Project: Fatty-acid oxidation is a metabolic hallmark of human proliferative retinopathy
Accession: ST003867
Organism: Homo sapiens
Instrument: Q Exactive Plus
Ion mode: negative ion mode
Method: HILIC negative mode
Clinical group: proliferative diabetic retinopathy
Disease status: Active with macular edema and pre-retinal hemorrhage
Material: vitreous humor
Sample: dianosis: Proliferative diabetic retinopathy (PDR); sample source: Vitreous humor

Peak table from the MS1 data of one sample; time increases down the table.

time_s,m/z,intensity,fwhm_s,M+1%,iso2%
228,673.378,2.2e5,2,-,-
228,509.314,1.6e5,1,-,-
228,154.947,1.6e5,4,-,-
228,173.104,1.3e6,8,6,-
228,128.005,3.4e5,12,-,-
228,510.025,2.2e5,3,-,-
228,321.196,2.0e5,2,-,-
228,82.003,2.0e5,4,-,-
228,485.024,1.7e5,2,-,-
228,382.202,1.5e5,2,-,-
228,456.017,1.3e5,4,-,-
229,537.343,3.5e5,12,-,-
229,467.011,1.6e5,4,-,-
229,117.001,1.6e5,3,-,-
229,133.051,1.5e5,4,-,-
229,299.006,3.1e5,4,-,-
229,201.026,2.9e5,16,-,-
229,481.318,2.6e5,2,-,-
229,235.017,1.6e5,6,-,-
229,285.047,1.6e5,3,-,-
229,142.023,5.7e5,3,-,-
229,119.017,5.5e5,24,-,-
229,468.286,4.6e5,16,-,-
229,176.984,4.0e5,5,-,-
229,263.104,2.5e5,3,-,-
229,339.050,1.6e5,2,-,-
229,253.075,3.4e5,14,-,-
229,115.040,2.7e5,11,-,-
229,303.005,2.6e5,2,-,-
229,381.010,2.4e5,3,-,-
229,349.050,2.3e5,1,-,-
229,419.114,2.0e5,2,-,-
229,76.970,2.0e5,1,-,-
229,254.961,1.6e5,4,-,-
229,73.029,1.5e5,4,-,-
229,431.053,1.5e5,6,-,-
230,212.065,3.7e5,4,-,-
230,225.080,3.4e5,9,-,-
230,416.270,2.2e5,1,-,-
230,162.920,1.7e5,6,-,-
230,212.089,1.5e5,3,-,-
230,140.991,2.4e5,4,-,-
230,141.041,2.4e5,5,-,-
230,141.002,2.3e5,2,-,-
230,155.066,1.9e5,3,-,-
230,317.021,2.2e5,2,-,-
230,88.040,2.1e5,2,-,-
231,80.917,1.3e6,9,-,-
231,108.996,3.4e5,16,-,-
231,116.072,2.9e5,3,-,-
231,599.381,2.7e5,3,-,-
231,486.315,2.2e5,3,-,-
231,414.254,1.8e5,3,-,-
231,94.981,7.1e5,15,-,-
231,236.065,6.5e5,4,-,-
231,299.117,4.7e5,23,-,-
231,267.046,2.7e5,3,-,-
231,160.922,2.2e5,6,-,-
231,258.047,1.8e5,1,-,-
231,432.048,1.7e5,3,-,-
231,399.024,1.6e5,3,-,-
231,469.289,1.5e5,7,-,-
231,459.313,1.5e5,2,-,-
231,118.970,1.6e6,2,-,-
231,187.042,1.5e5,1,-,-
231,100.497,1.3e5,7,-,-
232,729.362,1.2e5,3,-,-
232,494.302,5.1e5,16,26,-
232,268.041,2.6e5,3,-,-
232,214.079,1.8e5,6,-,-
232,690.998,1.4e5,2,-,-
232,417.037,1.3e6,4,15,-
232,525.343,6.3e5,24,-,-
232,581.044,3.2e5,3,-,-
232,508.317,2.0e5,3,-,-
232,663.048,1.8e5,3,-,-
232,727.364,1.6e5,3,-,-
232,673.378,1.2e5,2,-,-
232,499.040,6.4e5,4,-,-
232,160.911,2.3e5,4,-,-
232,350.045,2.3e5,3,-,-
232,528.985,1.8e5,3,-,-
232,551.359,1.7e5,2,-,-
232,475.307,1.5e5,1,-,-
233,444.985,1.1e6,3,7,35
233,78.919,1.0e6,9,-,-
233,94.925,9.4e5,1,-,-
233,526.988,6.2e5,3,-,-
233,320.971,4.8e5,4,-,-
233,275.012,4.5e5,4,-,-
233,357.016,3.3e5,4,-,-
233,489.282,2.8e5,3,-,-
233,439.019,2.5e5,1,-,-
233,610.991,2.1e5,1,-,-
233,671.337,1.5e5,2,-,-
233,461.268,5.5e5,3,-,-
233,402.975,3.5e5,3,-,-
233,517.294,2.8e5,3,-,-
233,501.299,2.8e5,3,-,-
233,475.284,2.7e5,2,-,-
233,463.266,2.4e5,2,-,-
233,539.323,1.5e5,3,-,-
233,192.931,1.4e5,2,-,-
233,503.279,3.9e5,2,-,-
233,608.991,3.7e5,3,-,-
233,484.977,2.1e5,2,-,-
233,332.971,1.3e5,2,-,-
233,100.934,2.6e5,4,-,-
233,211.020,2.5e5,2,-,-
233,336.037,2.4e5,4,-,-
233,322.968,1.8e5,2,-,-
233,470.257,1.5e5,2,-,-
233,450.951,1.2e5,3,-,-
234,157.012,9.4e5,3,-,-
234,161.994,7.0e5,3,-,-
234,364.979,6.8e5,3,-,-
234,392.993,4.3e5,3,-,-
234,310.989,4.3e5,5,-,-
234,283.041,3.5e5,2,-,-
234,365.045,2.9e5,2,-,-
234,193.009,2.8e5,3,-,-
234,474.996,2.7e5,2,-,-
234,160.999,1.7e5,4,-,-
234,504.940,1.5e5,3,96,-
234,584.947,1.5e5,2,-,-
234,108.991,1.3e5,1,-,-
234,104.954,1.3e5,5,-,-
234,198.976,1.6e6,5,-,-
234,215.054,1.3e6,1,-,-
234,143.032,1.2e6,2,-,-
234,515.323,1.2e6,2,26,-
234,216.049,1.1e6,2,-,-
234,555.356,7.8e5,2,34,-
234,129.017,6.2e5,1,-,-
234,529.338,5.5e5,2,-,-
234,567.355,4.3e5,1,-,-
234,571.351,2.7e5,1,-,-
234,422.938,2.7e5,2,-,-
234,169.990,2.7e5,1,-,-
234,581.372,2.6e5,1,-,-
234,584.382,2.5e5,1,-,-
234,502.943,2.5e5,2,-,-
234,228.986,2.4e5,4,-,-
234,512.312,2.3e5,1,-,-
234,163.991,2.3e5,2,-,-
234,538.327,1.9e5,1,-,-
234,130.087,1.8e5,2,-,-
234,250.968,1.7e5,2,-,-
234,238.968,1.7e5,2,-,-
234,111.006,1.7e5,1,-,-
234,473.265,1.6e5,1,-,-
234,266.076,1.5e5,2,-,-
234,342.932,1.4e5,3,-,-
234,156.965,1.4e5,3,-,-
234,725.393,1.3e5,1,-,-
234,513.298,1.3e5,2,-,-
234,394.990,1.2e5,3,-,-
234,315.112,1.5e6,2,-,-
234,524.312,4.3e5,1,29,-
234,174.002,3.7e5,1,-,-
234,557.335,3.5e5,1,22,-
234,102.957,2.8e5,5,-,-
234,472.281,2.3e5,1,-,-
234,296.927,1.7e5,2,-,-
234,543.317,1.7e5,1,-,-
234,190.933,1.7e5,3,-,-
234,164.464,1.6e5,2,-,-
234,378.930,1.6e5,2,-,-
234,329.127,1.5e5,1,-,-
234,141.012,1.6e6,3,-,-
234,91.029,1.1e6,7,-,-
234,256.934,9.0e5,3,-,-
234,269.088,8.1e5,1,-,-
234,420.941,4.6e5,3,-,-
234,396.896,2.8e5,2,-,-
234,398.893,2.5e5,2,-,-
234,165.042,2.2e5,2,-,-
234,368.948,2.2e5,3,-,-
234,318.887,1.9e5,3,-,-
234,298.924,1.4e5,2,-,-
235,338.938,9.2e5,3,-,-
235,258.931,4.4e5,4,-,-
235,604.895,3.3e5,3,-,-
235,370.946,1.7e5,2,-,-
235,256.539,1.6e5,3,-,-
235,232.925,1.1e6,1,-,-
235,286.912,1.0e6,2,-,-
235,340.935,5.6e5,3,-,-
235,256.532,4.4e5,3,-,-
235,176.928,4.2e5,3,-,-
235,130.051,2.2e5,2,-,-
235,236.884,1.5e5,2,-,-
235,141.013,1.1e6,2,-,-
235,174.931,5.8e5,3,-,-
235,292.846,5.0e5,3,-,-
235,316.890,4.7e5,3,-,-
235,234.887,3.9e5,3,-,-
235,286.945,2.4e5,3,-,-
235,206.939,1.8e5,4,-,-
235,119.973,1.7e5,3,-,-
235,346.901,1.7e5,2,-,-
235,132.921,1.5e5,1,-,-
235,250.835,1.5e5,2,-,-
235,74.962,1.4e5,3,-,-
235,272.882,1.3e5,2,-,-
235,314.893,5.2e5,3,-,-
235,136.892,5.2e5,3,-,-
235,232.890,4.1e5,3,-,-
235,290.848,4.1e5,3,-,-
235,257.819,3.4e5,2,-,-
235,294.843,2.5e5,3,-,-
235,145.014,2.4e5,2,-,-
235,322.856,2.3e5,2,-,-
235,249.976,1.8e5,4,-,-
235,344.904,1.8e5,2,-,-
235,262.060,1.6e5,3,-,-
235,118.977,1.4e5,3,-,-
236,151.007,1.4e6,2,-,-
236,195.811,6.1e5,3,-,-
236,263.104,3.7e5,1,-,-
236,168.078,2.7e5,4,-,-
236,320.859,2.2e5,2,-,-
236,242.176,1.9e5,2,-,-
236,288.942,1.7e5,2,-,-
236,259.816,1.5e5,2,-,-
236,374.849,1.5e5,3,-,-
236,98.967,1.4e5,2,-,-
236,163.025,1.2e5,1,-,-
236,134.895,1.6e6,3,-,-
236,468.327,1.1e6,3,27,-
236,197.808,7.5e5,4,-,-
236,199.805,3.9e5,4,-,-
236,116.035,3.0e5,3,-,-
236,210.974,2.9e5,3,-,-
236,74.025,2.9e5,2,-,-
236,173.009,2.8e5,3,-,-
236,128.999,2.4e5,3,-,-
236,440.680,2.2e5,2,-,-
236,177.023,2.2e5,2,-,-
236,262.900,2.1e5,3,-,-
236,130.996,2.0e5,1,-,-
236,197.032,1.7e5,2,-,-
236,274.052,1.5e5,3,-,-
236,122.249,1.5e5,3,-,-
236,186.114,1.5e5,3,-,-
236,125.001,1.5e5,4,-,-
236,144.067,1.3e5,2,-,-
236,132.868,1.3e5,3,-,-
236,205.017,4.4e5,3,-,-
236,446.671,3.6e5,3,-,-
236,560.593,3.2e5,5,-,-
236,135.895,2.1e5,2,-,-
236,618.553,1.6e5,2,-,-
236,132.996,1.5e5,1,-,-
237,161.046,1.9e5,4,-,-
237,133.051,1.7e5,2,-,-
237,133.772,1.3e5,1,-,-
237,201.802,1.3e5,3,-,-
237,502.632,4.6e5,5,-,-
237,500.635,3.5e5,5,-,-
237,562.589,2.9e5,4,-,-
237,264.897,2.3e5,3,-,-
237,506.627,2.0e5,4,-,-
237,332.751,1.3e5,5,-,-
237,283.041,1.2e5,3,-,-
237,178.051,6.5e5,5,-,-
237,504.630,3.6e5,6,-,-
237,216.036,2.6e5,3,-,-
237,287.912,2.4e5,1,-,-
237,130.957,2.2e5,1,-,-
237,71.014,2.2e5,4,-,-
237,448.668,1.7e5,3,-,-
237,218.103,1.5e6,5,11,-
237,272.795,1.1e6,14,-,-
237,328.757,9.9e5,6,-,-
237,87.009,7.0e5,7,-,-
237,324.763,6.4e5,6,-,-
237,442.677,5.9e5,3,-,-
237,384.719,5.6e5,6,-,-
237,386.716,5.5e5,5,-,-
237,222.951,5.4e5,3,-,-
237,204.942,3.2e5,5,-,-
237,388.713,3.0e5,5,-,-
237,251.035,2.1e5,2,-,-
237,212.002,2.0e5,3,-,-
237,224.947,1.8e5,3,-,-
237,192.959,1.3e5,2,-,-
238,326.760,1.2e6,6,-,-
238,330.754,4.8e5,5,-,-
238,558.595,2.4e5,3,-,-
238,210.939,2.0e5,2,-,-
238,233.924,2.0e5,2,-,-
238,564.587,1.8e5,4,-,-
238,498.638,1.6e5,4,-,-
238,444.674,6.2e5,3,-,-
238,274.792,2.1e5,2,-,-
238,148.865,1.7e5,3,-,-
238,269.979,1.4e5,5,-,-
238,92.925,4.2e5,2,-,-
238,382.722,2.7e5,6,-,-
238,126.131,1.5e5,3,-,-
238,262.945,3.2e5,5,-,-
238,224.013,2.0e5,3,-,-
238,192.998,1.7e5,3,-,-
239,90.031,1.5e5,1,-,-
239,83.657,1.4e5,3,-,-
239,119.991,1.2e5,2,-,-
239,186.046,1.3e6,4,9,27
239,117.056,2.6e5,4,-,-
239,309.082,1.5e5,3,-,-
239,337.096,1.4e5,2,-,-
239,235.028,1.6e6,3,-,-
239,212.839,1.4e6,14,-,-
239,89.027,7.2e5,3,-,-
239,227.968,5.9e5,4,-,-
239,270.975,4.7e5,7,-,-
239,264.026,3.5e5,3,-,-
239,415.074,3.4e5,3,14,-
239,429.089,2.1e5,3,-,-
239,264.942,1.7e5,1,-,-
239,89.030,1.6e5,5,-,-
239,265.027,1.5e5,3,-,-
240,115.021,1.8e5,2,-,-
240,85.362,1.5e5,4,-,-
240,128.892,7.9e5,9,-,-
240,144.030,6.3e5,4,-,-
240,240.984,4.6e5,6,-,-
240,156.878,2.8e5,13,-,-
240,195.033,2.2e5,3,-,-
240,206.935,1.8e5,2,-,-
240,236.572,1.8e5,2,-,-
240,265.020,1.6e5,2,-,-
240,244.979,1.6e5,4,-,-
240,126.020,9.2e5,2,-,-
240,376.967,8.7e5,4,20,6
240,300.994,5.6e5,3,-,-
240,214.836,3.2e5,13,-,-
240,263.846,2.4e5,9,-,-
240,322.957,2.0e5,3,-,-
240,82.030,1.9e5,4,-,-
240,358.957,1.7e5,1,-,-
240,129.019,1.3e5,4,-,-
240,400.934,1.3e5,1,-,-
240,286.935,7.4e5,4,-,-
240,311.902,2.1e5,3,-,-
240,163.007,1.4e5,3,-,-
240,184.968,1.3e5,5,-,-
241,99.227,2.0e5,4,-,-
241,87.209,1.9e5,3,-,-
241,150.023,1.2e5,4,-,-
241,341.001,1.2e6,3,14,-
241,310.902,8.0e5,4,-,-
241,305.945,6.4e5,5,-,-
241,318.962,6.0e5,4,-,-
241,306.943,3.8e5,4,-,-
241,149.991,2.6e5,3,-,-
241,293.891,2.4e5,3,-,-
241,90.896,1.8e5,3,-,-
241,130.981,1.7e5,3,-,-
241,264.021,1.3e5,3,-,-
241,134.865,1.2e5,2,-,-
241,145.062,1.2e5,7,-,-
241,292.891,8.0e5,5,-,-
241,205.887,4.9e5,8,-,-
241,378.929,2.0e5,4,-,-
241,313.891,2.0e5,6,-,-
241,370.869,1.8e5,3,-,-
241,418.978,1.8e5,3,-,-
241,261.848,1.4e5,6,-,-
242,89.028,2.9e5,8,-,-
242,424.880,1.5e5,4,-,-
242,294.889,1.4e5,2,-,-
242,366.894,1.4e5,6,-,-
242,287.935,1.2e5,2,-,-
242,200.932,6.6e5,7,-,-
242,123.949,3.9e5,7,-,-
242,207.884,2.4e5,7,-,-
242,258.890,2.2e5,7,-,-
242,187.073,1.9e5,7,-,-
242,361.938,1.6e5,4,-,-
242,260.887,1.6e5,5,-,-
242,108.920,1.5e5,6,-,-
242,517.294,1.2e5,2,-,-
242,203.890,3.4e5,9,-,-
242,467.945,1.4e5,4,-,-
243,193.979,5.9e5,6,-,-
243,90.993,2.4e5,5,-,-
243,311.894,2.2e5,5,-,-
243,74.940,2.1e5,5,-,-
243,91.967,1.3e5,1,-,-
243,419.897,1.2e5,3,-,-
243,331.961,1.2e5,1,-,-
243,140.976,1.2e6,4,-,-
243,72.943,8.4e5,7,-,-
243,198.935,5.8e5,7,-,-
243,360.940,1.7e5,2,-,-
243,248.979,1.5e5,7,-,-
243,212.064,1.5e5,2,-,-
243,442.890,1.2e5,1,-,-
243,246.940,3.0e5,6,-,-
